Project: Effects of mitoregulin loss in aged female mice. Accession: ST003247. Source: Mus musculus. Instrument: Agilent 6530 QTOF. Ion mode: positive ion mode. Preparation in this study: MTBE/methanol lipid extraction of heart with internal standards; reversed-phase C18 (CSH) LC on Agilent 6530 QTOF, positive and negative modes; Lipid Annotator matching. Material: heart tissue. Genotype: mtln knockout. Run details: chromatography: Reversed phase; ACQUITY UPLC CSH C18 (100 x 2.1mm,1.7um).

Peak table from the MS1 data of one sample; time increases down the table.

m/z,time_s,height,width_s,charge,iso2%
1584.129,410,2.2e3,6,-,-
778.571,410,1.5e4,9,1,-
1210.812,410,5.8e3,6,1,-
1231.332,410,5.3e3,4,2,-
1604.105,410,5.3e3,6,1,67
1647.118,410,2.7e3,4,2,-
815.564,410,2.2e3,4,-,-
893.668,410,2.2e3,6,-,-
1660.122,411,7.6e3,6,1,79
936.618,411,6.0e3,6,1,23
1535.144,411,4.2e3,6,1,58
1660.619,411,2.6e3,4,1,75
1577.125,411,2.6e3,8,-,-
1223.344,411,2.4e3,4,2,-
1622.122,411,2.0e3,4,-,-
844.526,412,1.4e4,6,1,-
834.950,412,1.3e4,4,-,-
737.640,412,7.6e3,7,-,-
1244.339,412,6.2e3,4,2,-
1257.341,412,3.4e3,4,2,-
1236.349,412,2.6e3,4,2,-
1686.124,412,2.0e3,4,1,73
1610.117,412,1.9e3,6,-,-
870.541,412,8.3e3,5,1,26
812.576,412,7.9e3,5,1,-
1644.116,412,6.4e3,6,1,29
841.560,412,5.7e3,5,2,-
760.621,412,4.7e3,4,1,-
846.546,412,4.6e3,6,1,-
831.069,412,3.4e3,5,-,-
728.522,412,2.8e3,4,-,-
725.554,412,2.7e3,4,1,-
823.591,412,2.2e3,4,1,-
843.579,412,2.1e3,6,2,-
1603.136,412,2.0e3,3,-,-
1561.143,412,1.8e3,4,-,-
695.485,413,8.3e3,5,2,-
195.122,413,8.0e3,8,-,-
1669.125,413,6.9e3,10,-,-
746.513,413,5.9e3,9,1,-
224.128,413,5.2e3,7,-,-
376.297,413,5.1e3,8,2,-
757.556,413,2.8e3,10,-,-
776.549,413,2.6e3,7,1,-
896.539,413,2.4e3,4,-,-
415.212,413,2.3e3,7,-,-
751.582,414,2.4e4,6,1,19
130.159,414,2.3e4,8,1,-
1538.110,414,1.9e4,5,1,-
698.390,414,9.7e3,5,1,22
118.087,414,9.1e3,7,-,-
525.048,414,4.9e3,5,3,-
1672.080,414,4.6e3,4,1,-
151.097,414,2.8e3,6,-,-
432.241,414,2.7e3,8,-,-
194.118,414,2.2e3,6,-,-
815.556,414,2.1e3,4,-,-
222.112,414,2.1e3,6,-,-
344.228,414,2.0e3,7,-,-
794.570,415,1.6e4,7,-,-
793.572,415,1.4e4,9,-,-
754.543,415,1.1e4,4,1,-
609.326,415,9.0e3,4,1,27
787.067,415,8.2e3,6,1,-
818.594,415,7.8e3,4,1,-
788.544,415,6.0e3,11,1,-
134.118,415,5.1e3,7,-,-
947.683,415,2.8e3,4,1,-
316.320,415,2.4e3,6,-,-
625.298,415,1.9e3,3,-,-
1611.121,415,1.9e3,6,-,-
735.547,415,1.4e4,6,1,-
1619.105,415,5.1e3,4,1,32
796.579,415,4.4e3,11,1,55
1593.085,415,4.4e3,2,1,46
368.389,415,4.1e3,4,-,-
338.341,415,2.0e3,41,-,-
1693.117,415,1.9e3,4,-,-
1596.099,416,1.9e4,6,1,-
569.333,416,1.5e4,6,1,26
1600.066,416,1.3e4,4,1,53
909.553,416,2.9e3,4,1,-
1514.115,417,1.3e4,7,1,-
1496.068,417,7.5e3,6,1,57
1569.089,417,6.2e3,6,-,-
1517.113,417,2.9e3,6,-,-
624.420,417,2.6e3,4,-,-
794.062,417,2.2e3,7,-,-
627.535,417,1.9e4,6,1,13
787.536,417,1.2e4,7,-,-
865.641,417,7.1e3,8,-,-
1551.046,417,6.9e3,6,1,-
1120.799,417,3.8e3,6,1,-
883.687,417,3.1e3,9,-,-
1623.106,417,2.7e3,5,-,-
869.672,417,1.9e3,8,1,-
1651.080,418,2.4e4,6,1,53
1550.079,418,1.7e4,6,-,-
866.637,418,7.0e3,8,1,-
1670.126,418,6.0e3,9,1,-
560.904,418,4.6e3,6,2,-
623.504,418,2.2e3,7,1,-
766.870,419,1.1e4,5,-,-
851.627,419,8.2e3,9,1,19
799.563,419,1.8e3,6,-,-
840.576,420,1.6e4,6,1,18
930.607,420,8.6e3,6,1,19
659.493,420,5.7e3,7,2,-
1642.170,420,4.4e3,10,-,-
800.577,420,2.0e3,9,1,-
906.486,421,1.1e4,4,1,50
1594.142,421,8.9e3,6,-,-
1486.036,421,2.2e3,4,-,-
439.998,421,1.8e3,6,3,-
722.513,422,2.6e4,6,1,-
748.528,422,1.7e4,9,-,-
1576.107,422,7.9e3,6,-,-
1595.115,422,4.3e3,6,-,-
740.542,422,3.2e3,9,1,-
1677.096,422,3.0e3,6,1,69
909.501,422,2.8e3,4,-,-
1604.139,422,2.6e3,3,-,-
810.946,422,1.4e4,4,-,-
742.573,422,1.1e4,9,1,18
1577.074,422,4.1e3,4,-,-
1620.147,422,3.4e3,4,-,-
736.579,422,3.1e3,6,1,-
819.585,422,2.6e3,6,-,-
1512.059,422,2.5e3,5,-,-
1513.059,423,6.6e3,6,-,-
754.571,423,3.7e3,11,-,-
596.488,423,3.6e3,5,1,-
755.587,423,2.0e3,14,-,-
1602.117,424,9.3e3,8,-,-
877.643,424,5.6e3,7,1,21
1603.094,424,5.4e3,6,-,-
1622.130,424,5.3e3,14,1,-
891.663,424,5.0e3,7,1,23
1621.117,424,2.6e3,9,-,-
1627.117,424,2.4e3,4,-,-
1643.170,424,2.2e3,16,1,-
1495.132,424,2.1e3,5,-,-
880.591,424,2.4e4,6,1,16
1522.087,424,1.9e4,7,1,-
774.545,424,1.1e4,6,-,-
863.567,424,6.4e3,6,1,-
700.571,424,4.3e3,6,-,-
795.573,425,4.6e3,4,-,-
910.581,425,3.8e3,6,1,-
761.208,426,2.3e3,5,-,-
760.921,427,2.2e4,7,-,-
751.561,427,9.9e3,4,-,-
1624.148,427,7.4e3,10,1,-
771.524,427,3.4e3,4,-,-
1604.092,427,3.0e3,4,-,-
1507.093,427,2.5e4,5,1,41
589.924,427,2.9e3,7,2,-
1561.075,427,2.4e3,6,-,-
701.571,427,2.2e3,6,-,-
769.569,428,1.1e4,9,-,-
1570.112,428,9.8e3,6,-,-
770.062,428,2.8e3,6,-,-
1538.111,429,3.1e3,6,-,-
619.775,429,2.6e3,8,3,-
845.671,429,2.4e3,9,-,-
473.316,429,2.1e3,6,-,-
928.653,429,1.9e3,7,2,-
936.597,429,2.0e3,6,1,-
1610.143,430,1.5e4,6,1,67
624.417,430,5.9e3,5,1,-
607.390,430,4.2e3,6,1,-
701.574,430,3.0e3,11,1,-
1595.147,430,2.9e3,15,-,-
838.566,431,1.6e4,9,1,-
1607.149,431,1.1e4,6,-,-
724.528,431,1.1e4,7,1,15
1498.083,431,8.2e3,6,1,51
694.496,431,5.1e3,6,1,15
708.512,431,5.1e3,6,1,55
659.515,431,2.6e3,4,1,-
1620.151,431,2.2e3,9,1,-
1575.602,431,1.9e3,6,-,-
1604.158,432,2.0e4,6,1,-
1530.071,432,7.3e3,6,-,-
1626.157,432,5.0e3,15,1,92
1636.158,432,4.4e3,6,1,75
1546.116,432,4.3e3,6,-,-
1640.158,432,4.0e3,6,1,-
383.365,432,2.3e3,6,-,-
825.587,432,2.1e3,7,-,-
1569.162,432,2.6e4,6,-,-
1600.161,432,1.8e4,7,-,-
842.571,432,1.4e4,7,1,19
1602.164,432,1.1e4,9,1,-
690.538,432,6.6e3,6,1,-
1571.150,432,6.4e3,4,-,-
1561.109,432,4.3e3,5,-,-
1633.142,432,2.3e3,4,1,-
731.588,432,2.2e3,6,-,-
1551.143,433,1.7e4,7,-,-
1525.104,433,1.1e4,6,1,21
1608.159,433,8.6e3,5,1,-
1480.055,433,2.7e3,6,1,-
1563.100,433,2.0e3,13,-,-
800.566,433,1.9e3,15,1,-
885.695,433,1.8e3,6,1,-
1583.141,434,9.8e3,7,-,-
1613.160,434,7.7e3,5,1,-
1535.116,434,2.2e3,9,-,-
1505.118,434,2.0e3,3,-,-
1553.132,434,3.9e3,16,-,-
1584.158,435,1.7e4,6,1,50
1506.074,435,3.4e3,4,-,-
828.552,436,6.1e3,9,-,-
610.402,436,3.6e3,6,2,-
1513.147,436,2.8e3,5,-,-
547.396,436,2.0e3,9,-,-
567.912,437,1.9e4,6,2,-
450.431,437,1.7e4,6,1,7
659.494,437,1.5e4,6,2,-
1134.813,437,7.2e3,6,1,31
439.998,437,4.5e3,5,3,-
1588.161,437,3.7e3,4,-,-
509.504,437,3.6e3,6,1,-
1317.974,437,3.4e3,6,1,38
131.161,437,2.2e3,13,-,-
788.546,437,2.0e4,4,1,-
1545.189,437,1.6e4,5,1,44
1559.131,437,1.2e4,14,1,-
995.605,437,9.2e3,6,1,46
856.581,437,3.7e3,9,-,-
853.642,437,2.4e3,5,-,-
867.654,437,1.9e3,5,-,-
906.607,438,1.2e4,6,1,18
840.582,438,6.3e3,11,1,-
1511.169,438,4.8e3,6,1,-
1565.135,438,3.1e3,6,-,-
889.580,438,2.8e3,6,1,-
1561.184,439,1.5e4,4,1,51
1506.210,439,1.5e4,3,1,-
1519.155,439,1.3e4,6,1,46
1537.185,439,1.2e4,6,-,-
1571.189,439,5.4e3,4,-,-
1564.166,439,4.7e3,3,-,-
1522.143,439,2.8e3,4,-,-
1528.133,439,2.6e3,4,-,-
840.712,439,1.9e3,6,1,-
743.605,439,2.0e4,5,1,-
603.535,439,5.2e3,11,1,-
1469.121,439,2.8e3,5,1,47
854.729,439,2.4e3,6,1,-
738.512,439,2.3e3,6,1,-
1483.069,439,2.3e3,5,1,-
692.560,440,1.9e4,8,1,10
1505.167,440,3.2e3,6,-,-
1532.107,441,2.6e4,7,1,47
837.074,441,2.2e3,8,1,-
1464.044,442,1.6e4,6,1,42
750.875,442,5.8e3,5,-,-
838.595,442,2.0e3,4,-,-
1021.623,442,4.2e3,6,1,57
730.548,442,4.1e3,6,1,-
1494.087,442,3.3e3,7,1,-
1540.105,443,2.4e4,8,1,-
849.647,443,1.3e4,7,1,22
1518.048,443,6.9e3,5,-,-
1526.065,444,2.5e4,5,1,47
605.317,444,1.1e4,6,1,-
1520.089,444,4.1e3,6,1,-
619.441,444,3.7e3,7,3,-
1513.057,444,2.5e3,4,-,-
865.651,444,1.5e4,6,1,19
1544.096,444,1.0e4,6,-,-
517.887,444,8.4e3,12,2,-
1034.762,444,8.2e3,12,1,25
433.330,444,4.3e3,6,2,-
928.656,444,2.9e3,7,2,-
1563.126,444,2.7e3,3,-,-
475.378,444,2.0e3,9,-,-
1490.059,445,8.3e3,6,1,47
800.541,446,4.0e3,6,1,-
1019.706,446,2.2e3,6,1,-
718.574,447,2.6e4,8,1,-
396.420,447,1.3e4,6,1,-
1570.111,447,9.1e3,8,1,53
1209.783,447,7.3e3,6,1,-
1568.127,447,6.0e3,11,-,-
1564.114,447,3.2e3,11,1,-
468.665,447,2.6e3,6,3,-
861.641,447,1.1e4,6,1,18
702.494,447,9.6e3,5,2,-
1517.089,447,9.0e3,9,-,-
875.663,447,8.5e3,7,1,21
838.582,447,4.5e3,6,-,-
483.524,447,4.5e3,6,1,-
1403.977,447,2.8e3,6,1,41
497.539,447,2.8e3,6,1,-
1580.110,448,5.5e3,8,1,-
844.610,448,4.1e3,7,1,-
391.284,448,2.9e3,23,-,-
1579.111,448,2.9e3,8,-,-
1596.132,448,2.6e3,8,1,-
656.524,448,2.5e3,6,1,-
288.289,449,6.3e3,23,1,-
1192.800,449,4.4e3,5,1,-
647.458,449,4.2e3,6,1,-
344.228,449,3.1e3,25,1,-
415.211,449,2.6e3,23,-,-
522.597,449,4.7e3,7,1,-
256.175,449,2.5e3,25,-,-
1593.123,449,2.1e3,4,-,-
765.541,450,7.1e3,4,-,-
283.175,450,3.2e3,25,-,-
316.320,450,3.0e3,23,1,-
194.117,450,2.8e3,23,-,-
432.242,450,2.8e3,23,1,-
1162.771,450,2.3e3,6,1,60
502.319,450,2.3e3,9,1,-
763.554,450,1.9e3,14,-,-
118.086,451,1.2e4,10,1,-
195.122,451,1.0e4,23,-,-
239.148,451,8.8e3,24,1,-
134.117,451,6.5e3,10,-,-
801.083,451,6.5e3,5,2,-
224.127,451,6.5e3,23,1,-
828.556,451,5.7e3,6,1,-
1264.895,451,5.2e3,4,1,42
300.201,451,4.8e3,24,1,-
1569.132,451,4.3e3,11,-,-
534.391,451,3.9e3,5,3,-
826.578,451,3.9e3,4,1,-
186.058,451,3.8e3,9,-,-
1278.909,451,3.7e3,3,1,38
151.096,451,3.7e3,22,-,-
1547.112,451,3.6e3,8,-,-
789.538,451,3.1e3,4,-,-
242.283,451,1.8e3,32,-,-
672.547,451,5.1e3,3,1,-
658.532,451,5.0e3,3,-,-
1199.779,451,4.6e3,3,1,-
1215.752,451,3.3e3,3,1,-
222.112,451,2.7e3,23,-,-
571.428,452,4.9e3,4,1,-
711.567,453,1.4e4,5,1,-
821.621,453,1.0e4,6,-,-
1606.172,453,9.8e3,4,1,-
872.557,453,8.5e3,4,1,-
1576.152,453,8.1e3,5,1,-
1638.174,453,5.3e3,4,1,-
1618.168,453,3.8e3,5,-,-
813.609,453,3.6e3,4,-,-
1624.138,453,2.9e3,2,-,-
1616.155,453,2.1e3,3,-,-
1628.190,454,1.5e4,5,1,68
1600.131,454,1.4e4,5,1,-
954.605,454,1.3e4,5,1,21
1690.172,454,1.0e4,10,1,66
845.594,454,8.6e3,11,2,-
800.567,454,6.2e3,6,-,-
935.721,454,4.7e3,12,1,-
1679.184,454,4.7e3,7,2,-
1262.388,454,4.1e3,9,2,-
921.705,454,2.7e3,3,-,-
1644.189,454,1.0e4,8,1,55
149.028,456,4.8e3,4,-,-
148.917,456,3.7e3,4,-,-
149.143,456,4.8e3,4,-,-
837.269,457,2.3e4,6,-,-
838.064,457,1.5e4,6,-,-
1565.198,458,2.5e4,7,1,52
1578.175,458,6.7e3,9,1,-
727.538,458,3.3e3,6,-,-
1694.204,459,8.7e3,6,1,68
754.546,460,1.7e4,4,1,-
1626.151,460,8.5e3,8,1,-
1458.090,460,3.7e3,4,1,-
1465.166,461,4.8e3,5,1,-
1629.670,461,3.4e3,4,1,-
979.610,461,3.0e3,6,1,-
873.561,461,2.5e3,6,-,-
1631.174,461,2.3e3,4,-,-
1212.375,461,2.0e3,4,2,-
1484.104,461,1.1e4,6,1,47
780.569,461,8.2e3,5,1,-
736.915,461,7.5e3,4,-,-
1590.144,461,5.8e3,6,1,-
840.592,461,5.7e3,6,-,-
848.621,461,3.5e3,4,-,-
1607.144,461,2.5e3,7,-,-
831.575,461,2.2e3,7,-,-
1500.094,461,1.8e3,3,-,-
753.598,462,1.2e4,6,-,-
796.079,462,3.0e3,5,-,-
756.553,463,2.3e4,7,-,-
1541.144,463,2.0e3,7,-,-
1089.753,463,1.8e3,3,-,-
1510.119,464,1.1e4,6,1,55
964.651,464,4.4e3,5,1,-
1508.112,464,2.5e3,6,1,-
1175.366,464,2.0e3,4,2,-
